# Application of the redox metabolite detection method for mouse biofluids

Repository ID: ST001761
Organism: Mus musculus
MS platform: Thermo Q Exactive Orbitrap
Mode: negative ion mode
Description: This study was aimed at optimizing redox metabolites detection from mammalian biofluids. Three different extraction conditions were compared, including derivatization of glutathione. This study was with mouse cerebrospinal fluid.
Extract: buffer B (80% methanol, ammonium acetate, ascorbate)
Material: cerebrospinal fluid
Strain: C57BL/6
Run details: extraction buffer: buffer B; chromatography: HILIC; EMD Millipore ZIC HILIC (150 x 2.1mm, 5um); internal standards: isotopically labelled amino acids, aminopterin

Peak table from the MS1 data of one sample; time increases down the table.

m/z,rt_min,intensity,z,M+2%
260.929,11.44,1.7e4,-,-
88.988,11.48,8.6e4,-,-
173.958,11.48,5.2e4,-,-
294.904,11.48,4.0e4,-,-
340.204,11.48,2.2e4,-,-
166.957,11.48,2.1e4,-,-
239.140,11.48,2.0e4,-,-
166.015,11.48,1.9e4,-,-
102.064,11.48,1.7e4,-,-
310.878,11.50,1.9e4,-,-
99.009,11.51,1.2e5,-,-
169.087,11.51,4.5e4,-,-
93.019,11.51,3.6e4,-,-
86.025,11.51,2.7e4,-,-
151.051,11.51,1.9e4,-,-
108.045,11.51,1.9e4,-,-
173.118,11.51,1.7e4,-,-
118.942,11.55,3.9e4,-,-
188.020,11.55,3.2e4,-,-
112.999,11.55,2.4e4,-,-
165.997,11.55,1.8e4,-,-
236.174,11.55,1.7e4,-,-
158.010,11.59,3.5e4,-,-
178.096,11.59,3.4e4,-,-
134.047,11.59,3.2e4,-,-
322.899,11.59,2.6e4,-,-
128.997,11.59,1.9e4,-,-
166.066,11.59,1.8e4,-,-
183.986,11.62,3.5e4,-,-
128.968,11.62,3.3e4,-,-
168.961,11.62,3.3e4,-,-
262.153,11.62,2.5e4,-,-
123.009,11.62,2.3e4,-,-
316.882,11.62,2.1e4,-,-
155.994,11.62,2.0e4,-,-
149.061,11.62,1.8e4,-,-
120.972,11.62,1.7e4,-,-
358.040,11.62,1.6e4,-,-
111.028,11.62,1.6e4,-,-
336.057,11.64,7.5e4,-,-
150.963,11.66,1.3e5,-,-
110.970,11.66,1.2e5,-,-
287.953,11.66,1.0e5,-,-
270.939,11.66,8.7e4,-,-
200.965,11.66,7.4e4,-,-
209.976,11.66,7.0e4,-,-
184.938,11.66,5.2e4,-,-
256.927,11.66,5.2e4,-,-
144.946,11.66,5.2e4,-,-
250.910,11.66,5.0e4,-,-
289.949,11.66,4.6e4,1,-
348.917,11.66,3.5e4,-,-
138.988,11.66,2.9e4,-,-
244.929,11.66,2.9e4,-,-
170.010,11.66,2.8e4,-,-
290.947,11.66,2.6e4,-,-
232.908,11.66,2.2e4,-,-
274.925,11.66,2.0e4,-,-
356.874,11.66,2.0e4,-,-
269.212,11.66,1.7e4,-,-
278.905,11.66,1.7e4,-,-
216.934,11.70,9.7e4,-,-
234.932,11.70,3.3e4,-,-
238.912,11.70,2.2e4,-,-
269.943,11.70,2.2e4,-,-
142.051,11.70,2.0e4,-,-
366.927,11.73,8.1e4,1,-
169.087,11.73,4.0e4,-,-
365.931,11.73,2.3e4,-,-
313.004,11.73,2.3e4,-,-
157.051,11.73,2.2e4,-,-
252.901,11.77,2.6e4,-,-
103.004,11.77,2.4e4,-,-
208.938,11.77,2.3e4,-,-
134.047,11.77,2.3e4,-,-
125.061,11.77,2.0e4,-,-
163.077,11.77,1.8e4,-,-
230.919,11.77,1.7e4,-,-
192.910,11.81,6.1e4,-,-
639.137,11.81,3.9e4,-,-
611.147,11.81,2.6e4,-,-
166.051,11.81,2.5e4,-,-
209.030,11.81,2.3e4,-,-
260.873,11.84,6.6e4,-,-
98.956,11.84,4.6e4,-,-
258.882,11.84,3.9e4,-,-
151.077,11.84,3.0e4,-,-
179.989,11.84,2.5e4,-,-
218.944,11.84,2.4e4,-,-
336.859,11.84,2.4e4,-,-
145.087,11.84,2.0e4,-,-
120.938,11.84,2.0e4,-,-
358.841,11.84,1.8e4,-,-
294.849,11.84,1.7e4,-,-
194.927,11.88,4.1e4,-,-
136.940,11.88,3.2e4,-,-
134.916,11.88,2.8e4,-,-
126.020,11.88,2.7e4,-,-
201.113,11.88,2.6e4,-,-
259.013,11.88,2.4e4,-,-
308.574,11.88,2.4e4,-,-
174.909,11.88,2.3e4,-,-
134.047,11.88,2.1e4,-,-
97.030,11.88,1.9e4,-,-
254.856,11.88,1.8e4,-,-
324.854,11.88,1.7e4,-,-
213.150,11.88,1.7e4,-,-
218.905,11.88,1.7e4,-,-
224.906,11.92,1.2e5,-,-
152.918,11.92,7.0e4,-,-
238.892,11.92,6.3e4,-,-
176.933,11.92,4.0e4,-,-
236.912,11.92,3.7e4,-,-
221.182,11.92,3.0e4,-,-
200.986,11.92,2.7e4,-,-
216.919,11.92,2.6e4,-,-
96.009,11.92,2.5e4,-,-
258.893,11.92,2.3e4,-,-
312.172,11.92,2.2e4,-,-
336.899,11.92,2.1e4,-,-
300.866,11.92,2.0e4,-,-
153.031,11.92,2.0e4,-,-
330.871,11.92,1.9e4,-,-
240.059,11.92,1.7e4,-,-
264.899,11.94,4.8e4,-,-
173.009,11.95,1.3e5,-,-
394.966,11.95,3.0e4,-,-
242.904,11.95,2.5e4,-,-
166.023,11.95,2.5e4,-,-
174.041,11.95,2.3e4,-,-
238.901,11.95,2.1e4,-,-
123.045,11.95,1.9e4,-,-
108.046,11.95,1.7e4,-,-
232.925,11.99,5.9e4,-,-
169.087,11.99,3.7e4,-,-
93.019,12.03,3.9e4,-,-
144.976,12.03,2.5e4,-,-
225.186,12.03,2.0e4,-,-
118.952,12.03,2.0e4,-,-
231.000,12.03,1.9e4,-,-
127.999,12.03,1.8e4,-,-
94.993,12.06,6.7e4,-,-
134.047,12.06,3.0e4,-,-
151.051,12.06,2.0e4,-,-
156.955,12.06,1.8e4,-,-
190.919,12.06,1.8e4,-,-
155.947,12.06,1.7e4,-,-
213.002,12.06,1.6e4,-,-
361.042,12.10,3.7e4,-,-
112.040,12.10,1.9e4,-,-
172.917,12.10,1.7e4,-,-
212.075,12.13,2.2e4,-,-
165.997,12.13,2.1e4,-,-
196.936,12.13,1.7e4,-,-
169.087,12.17,4.1e4,-,-
276.932,12.17,3.3e4,-,-
155.071,12.24,3.1e4,-,-
223.134,12.24,2.3e4,-,-
173.118,12.24,2.1e4,-,-
90.028,12.24,2.0e4,-,-
280.873,12.24,1.7e4,-,-
357.065,12.28,3.9e4,-,-
169.087,12.28,3.3e4,-,-
223.077,12.28,1.9e4,-,-
226.036,12.28,1.8e4,-,-
96.977,12.32,7.9e4,-,-
432.126,12.32,3.0e4,-,-
352.895,12.32,2.2e4,-,-
392.864,12.32,1.6e4,-,-
140.966,12.35,5.9e4,-,-
199.098,12.35,3.4e4,-,-
111.028,12.35,1.7e4,-,-
128.997,12.35,1.7e4,-,-
169.098,12.39,2.1e4,-,-
199.134,12.43,2.6e4,-,-
197.958,12.43,2.2e4,-,-
150.938,12.43,2.0e4,-,-
360.888,12.46,2.0e4,-,-
127.999,12.46,1.8e4,-,-
163.077,12.46,1.7e4,-,-
96.977,12.50,7.0e4,-,-
224.916,12.50,3.2e4,-,-
141.056,12.50,2.3e4,-,-
158.976,12.50,2.1e4,-,-
188.020,12.50,1.8e4,-,-
258.921,12.54,6.5e4,-,-
169.087,12.54,3.6e4,-,-
145.087,12.54,2.1e4,-,-
213.143,12.57,2.6e4,-,-
352.895,12.57,2.2e4,-,-
434.843,12.57,2.1e4,-,-
173.118,12.57,2.1e4,-,-
97.030,12.57,1.9e4,-,-
196.936,12.57,1.8e4,-,-
116.983,12.57,1.8e4,-,-
213.150,12.57,1.6e4,-,-
298.914,12.65,4.6e4,-,-
163.113,12.65,2.2e4,-,-
211.134,12.65,2.2e4,-,-
112.040,12.65,1.7e4,-,-
